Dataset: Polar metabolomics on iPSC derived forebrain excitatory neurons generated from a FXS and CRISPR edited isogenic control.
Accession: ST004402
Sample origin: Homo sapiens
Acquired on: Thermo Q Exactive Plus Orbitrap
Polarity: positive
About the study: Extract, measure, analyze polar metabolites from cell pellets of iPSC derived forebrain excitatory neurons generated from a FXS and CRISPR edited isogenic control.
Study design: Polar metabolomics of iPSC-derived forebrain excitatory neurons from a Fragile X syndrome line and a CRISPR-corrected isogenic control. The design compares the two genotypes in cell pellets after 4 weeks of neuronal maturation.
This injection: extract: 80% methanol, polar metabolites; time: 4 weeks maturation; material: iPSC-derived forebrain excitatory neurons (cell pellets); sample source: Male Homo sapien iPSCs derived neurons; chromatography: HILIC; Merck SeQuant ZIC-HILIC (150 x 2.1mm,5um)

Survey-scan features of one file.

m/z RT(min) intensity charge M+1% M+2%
278.202 12.13 1.7e4 - - -
95.061 12.15 3.7e5 - - -
203.184 12.15 2.7e4 - - -
203.107 12.15 2.6e4 - - -
140.021 12.15 2.4e4 - - -
118.075 12.15 2.4e4 - - -
523.998 12.15 2.4e4 - - -
243.158 12.15 2.0e4 - - -
113.060 12.15 2.0e4 - - -
164.107 12.15 1.9e4 - - -
123.092 12.15 1.8e4 - - -
100.112 12.17 4.0e5 - - -
175.144 12.17 2.5e4 - - -
398.830 12.17 2.5e4 - - -
126.103 12.17 2.2e4 - - -
123.081 12.17 2.1e4 - - -
332.885 12.17 1.9e4 - - -
277.967 12.20 3.1e4 - - -
81.070 12.20 2.7e4 - - -
192.102 12.20 2.4e4 - - -
235.080 12.20 2.3e4 - - -
234.149 12.20 2.1e4 - - -
180.904 12.20 2.0e4 - - -
107.049 12.22 2.3e4 - - -
239.932 12.25 3.7e4 - - -
709.932 12.25 3.0e4 - - -
199.108 12.25 2.0e4 - - -
132.056 12.25 1.9e4 - - -
137.071 12.27 3.1e5 - - -
281.939 12.27 5.2e4 - - -
143.118 12.27 2.9e4 - - -
250.093 12.27 2.2e4 - - -
227.102 12.27 2.0e4 - - -
297.916 12.30 9.4e4 - - -
354.036 12.30 4.1e4 - - -
708.510 12.30 2.6e4 - - -
120.093 12.30 1.8e4 - - -
114.092 12.32 4.3e5 - - -
236.995 12.32 2.8e4 - - -
299.949 12.34 3.1e4 - - -
